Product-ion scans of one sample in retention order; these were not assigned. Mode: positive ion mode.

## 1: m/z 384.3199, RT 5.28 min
strong (>30%): 105.042
medium (5-30%): 122.071 384.318 148.053 106.045
weak (<5%): 95.057 204.122 109.073 190.103 81.039 232.155 133.076 103.026 79.022 218.138 91.024 83.055 161.109 147.092 97.071 130.039 123.089 107.057 159.094 175.129 274.203 288.218 263.225 120.055 121.075 258.169 246.175

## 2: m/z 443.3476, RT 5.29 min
strong (>30%): 165.070
medium (5-30%): 205.105 166.075 137.108 149.073 191.088 177.071 203.090 81.038 137.073
weak (<5%): 109.073 95.056 443.344 163.090 189.072 206.110 121.074 359.021 217.107 85.070 175.094 161.074 225.205 255.159 273.172 167.036 189.109 135.092 119.060 199.093 187.094 111.090 190.078 159.096 155.119 225.026

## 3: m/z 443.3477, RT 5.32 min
strong (>30%): 165.070
medium (5-30%): 205.105 166.074 177.070 149.073 137.109 359.019 203.088 95.056 191.088 137.073
weak (<5%): 81.038 163.090 443.352 255.161 109.074 121.075 217.105 187.092 175.090 225.028 341.009 189.072 225.205 93.040 441.356 91.025 107.059 273.173 206.108 73.015 123.089 178.073 177.106 97.072 397.298

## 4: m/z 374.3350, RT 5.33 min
strong (>30%): 105.042 93.040 147.094 88.082 95.056 107.057 133.077 121.076
medium (5-30%): 170.133 91.024 119.059 161.112 372.320 156.116 79.023 245.211 175.129 287.227 135.094 374.334 81.037 203.163 171.096 177.145 184.151 189.145 157.079 189.108 109.072 175.090 198.169 145.078 185.113 143.065 67.019 71.052

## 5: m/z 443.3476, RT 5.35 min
strong (>30%): 165.070
medium (5-30%): 205.105 166.073 149.073 81.038 95.057 137.073 137.108 177.070 191.088 206.109
weak (<5%): 359.019 163.091 443.347 203.091 109.074 190.082 105.042 121.075 175.091 441.352 217.107 147.042 187.094 225.028 167.035 189.072 171.096 150.077 145.077 225.205 177.106 341.011 397.305 149.021 119.058

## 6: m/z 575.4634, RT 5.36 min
strong (>30%): 575.464
medium (5-30%): 573.447
weak (<5%): 561.286 275.190

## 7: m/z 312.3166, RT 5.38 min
strong (>30%): 312.316 256.250
medium (5-30%): 242.234 257.254 102.063
weak (<5%): 243.237 88.045 116.080 130.097 144.114 258.255 158.132 172.148

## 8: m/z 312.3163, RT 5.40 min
strong (>30%): 312.316 256.250
medium (5-30%): 257.253 242.234 88.045
weak (<5%): 102.063 116.081 144.116 243.237 130.098 158.132 258.257 172.149 186.164 74.027

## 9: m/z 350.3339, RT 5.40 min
strong (>30%): 350.333 306.179 88.082 156.116 170.134 184.151 288.166 95.056
medium (5-30%): 109.075 83.054 97.072 198.166 240.214 212.186 133.075 123.091 119.059 93.040 71.052 81.038 114.065 86.030 154.010 69.036 161.113 208.064 210.169 194.044 268.251 210.079 137.073 142.101 236.093 226.201 282.267 147.094

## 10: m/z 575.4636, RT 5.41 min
strong (>30%): 575.463 573.447
weak (<5%): 561.281

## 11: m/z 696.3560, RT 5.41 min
strong (>30%): 636.333 637.336
medium (5-30%): 664.331 638.342 665.333 696.354
weak (<5%): 311.283 639.347 149.110 666.337 147.092 620.336 473.233 693.464 621.344 659.284 119.061 474.234 105.041 329.274 461.235

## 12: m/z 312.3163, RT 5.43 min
strong (>30%): 256.250 312.316
medium (5-30%): 257.254 102.063
weak (<5%): 88.046 144.115 116.080 242.234 130.099 258.255 158.133 85.070 100.046

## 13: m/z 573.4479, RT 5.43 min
strong (>30%): 573.448
weak (<5%): 571.394 105.043

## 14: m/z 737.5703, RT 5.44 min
strong (>30%): 737.571
weak (<5%): 684.433 735.480 685.432 634.391

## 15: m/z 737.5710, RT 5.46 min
strong (>30%): 737.571
weak (<5%): 737.428

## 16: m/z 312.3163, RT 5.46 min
strong (>30%): 256.250 312.316
medium (5-30%): 257.254 102.063
weak (<5%): 88.045 144.115 116.080 258.258 130.098

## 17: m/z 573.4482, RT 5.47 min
strong (>30%): 573.447
weak (<5%): 549.285 571.394 315.183

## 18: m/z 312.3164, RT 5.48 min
strong (>30%): 256.250 312.316
medium (5-30%): 257.254 102.063
weak (<5%): 88.046 116.080 144.115 130.098 310.299 172.149 258.258

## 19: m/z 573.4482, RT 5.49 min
strong (>30%): 573.447
weak (<5%): 549.284 571.393 550.286 521.262 503.234 461.193 447.213

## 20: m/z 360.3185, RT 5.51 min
strong (>30%): 105.042 360.318
medium (5-30%): 122.071 106.045
weak (<5%): 256.251 103.026 79.022 123.076 109.073 95.056

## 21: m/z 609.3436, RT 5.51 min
strong (>30%): 609.344
medium (5-30%): 581.312 522.296
weak (<5%): 607.290 582.314 421.233 523.301 493.257 422.239 476.254 577.280 533.257 508.281 507.275 535.302 607.409 553.279 580.308 494.269 583.322

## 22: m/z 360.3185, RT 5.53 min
strong (>30%): 105.042
medium (5-30%): 360.318 122.071 106.045
weak (<5%): 256.250 103.026 79.022 123.074 95.056

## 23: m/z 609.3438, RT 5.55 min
strong (>30%): 609.343 607.290
medium (5-30%): 581.311 547.269
weak (<5%): 522.296 548.270 582.315 421.235 523.301 476.254 422.235 607.408 507.274 493.256 606.278 583.320 580.305 461.229 535.305 549.274 494.260 553.283 460.224 533.250 579.265 435.251 508.281 477.259

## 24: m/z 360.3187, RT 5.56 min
strong (>30%): 105.042
medium (5-30%): 360.318 122.071 106.046
weak (<5%): 256.250 103.026 79.022 123.074 95.056

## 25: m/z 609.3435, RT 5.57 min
strong (>30%): 607.291 609.343
medium (5-30%): 547.269 548.273 581.312
weak (<5%): 522.298 421.233 461.229 582.316 460.222 549.274 523.301 579.294 476.254 580.299 575.267 507.271

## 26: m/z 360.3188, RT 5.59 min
strong (>30%): 105.042
medium (5-30%): 360.318 122.071 106.046 256.250
weak (<5%): 103.026 123.074 95.056 79.023 85.070 109.075

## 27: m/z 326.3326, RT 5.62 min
strong (>30%): 326.333 256.250
medium (5-30%): 257.254
weak (<5%): 102.063 88.045 158.132 144.115 258.257 116.080 172.148 130.098

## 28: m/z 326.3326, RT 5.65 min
strong (>30%): 326.332 256.250
medium (5-30%): 257.254
weak (<5%): 102.063 88.045 158.132 116.080 172.149 258.257 144.115 130.097 186.166

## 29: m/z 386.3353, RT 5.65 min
strong (>30%): 105.042 386.335
medium (5-30%): 122.071 106.045
weak (<5%): 148.053 326.331 103.026 204.121 95.056 79.022 190.104 218.139 123.074 121.076 232.154 83.055 97.073 135.093 111.091 93.040 246.171

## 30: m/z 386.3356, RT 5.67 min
strong (>30%): 105.042
medium (5-30%): 386.335 122.071 106.045 148.053
weak (<5%): 326.333 103.026 190.104 123.075 218.139 204.120 95.056 97.072 79.023 135.093 121.075 83.054 232.153 93.039 81.038 107.057

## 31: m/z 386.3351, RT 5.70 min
strong (>30%): 105.042 386.335
medium (5-30%): 122.071 106.045
weak (<5%): 148.053 190.104 103.027 326.334 79.022 204.122 123.075 218.138 121.075 107.055 95.056 135.094 246.169 225.027 83.053 232.153 97.071 265.240 274.205 109.073

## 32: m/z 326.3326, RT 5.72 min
strong (>30%): 326.332 256.250
medium (5-30%): 257.253
weak (<5%): 102.063 88.045 158.132 116.081 172.149 144.115 258.257 130.097 71.052

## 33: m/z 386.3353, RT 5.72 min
strong (>30%): 105.042 386.335
medium (5-30%): 122.071 106.046
weak (<5%): 148.052 326.334 103.026 190.104 204.121 97.073 95.055 135.093 121.076 218.138 79.022 83.054 225.027 123.074 107.057 93.040 149.111

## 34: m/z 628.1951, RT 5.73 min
strong (>30%): 355.061 223.048 299.051 284.998 356.063
medium (5-30%): 359.021 225.028 371.094 357.059 300.052 285.999 224.049 281.040 266.987 429.084 360.021 372.094 73.014 373.082 149.022 167.035 341.010 301.049 297.072 286.995 226.029
weak (<5%): 303.010 567.216 207.016 361.019 358.059 227.024 282.039 430.084 91.027 373.191

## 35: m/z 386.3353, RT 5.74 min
strong (>30%): 105.042
medium (5-30%): 386.335 122.071 106.046
weak (<5%): 326.333 148.054 103.026 83.055 123.075 190.104 97.071 79.022 218.138 93.040 204.121 109.074 95.055 81.038 111.088 107.056 256.247 247.227 232.154 135.093 246.175 120.055 327.338

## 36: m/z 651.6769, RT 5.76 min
strong (>30%): 559.270 326.332 633.307 560.273
medium (5-30%): 634.310 587.264 327.335 561.278 588.268 605.278 635.310 503.244 579.294 578.285 649.341 549.285 577.280
weak (<5%): 473.233 459.216 531.238 649.473 504.244 606.280 499.211 550.286 485.230 474.235 486.199 460.221 589.269 422.240 580.299 256.248 328.338 515.239 517.223

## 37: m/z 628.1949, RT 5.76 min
strong (>30%): 355.062 223.048 299.051 284.998 356.062
medium (5-30%): 359.020 225.027 357.059 371.095 281.039 300.051 285.999 224.049 266.986 429.082 341.009 360.020 297.070 73.013 373.078 149.023 167.035 372.095 301.051 286.996 361.018
weak (<5%): 430.082 625.034 207.014 303.010 283.036 227.021 358.061 226.025 282.041 267.986

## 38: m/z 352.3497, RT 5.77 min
strong (>30%): 352.349
medium (5-30%): 170.134 184.151 156.117 88.081 198.167 282.268 212.184 226.202 114.065 83.054
weak (<5%): 135.093 97.072 254.233 142.099 240.216 93.040 100.047 69.036 71.053 268.250 95.056 97.036 81.038 121.075 296.281 171.137 149.109 107.057 109.074 163.127 86.029 111.053 158.132 247.230 111.091

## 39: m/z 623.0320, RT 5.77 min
strong (>30%): 621.307 623.032 540.004
medium (5-30%): 561.286 477.986 558.016 475.991 393.964 455.984 562.288 547.270 415.966 541.006 413.971 331.945
weak (<5%): 351.952 549.284 289.931 457.980 461.227 548.272 593.275 620.296 460.221 269.925 333.940 290.917 329.949

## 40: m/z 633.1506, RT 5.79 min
strong (>30%): 633.151 503.240
medium (5-30%): 606.340 357.060 504.241 359.212 630.280 631.280 535.314 631.451 630.490 607.344 546.353 630.445 299.050 587.777 591.355 355.063 301.051 356.057 588.290 284.996 559.269 562.353 547.361 225.031 588.331 567.260 590.345 619.297 223.048 224.047 121.074 358.054 359.024 630.242

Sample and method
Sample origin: Lyngbya sp.
Mass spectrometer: impact HD
Latitude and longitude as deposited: 5.89 N, 162.10 W
Material: cyanobacterial biomass
Extract: dichloromethane-methanol (2:1)
Setting: Palmyra Atoll
Title: Moorena bouillonii extracts
Tags: Cyanobacterium, Moorena bouillonii
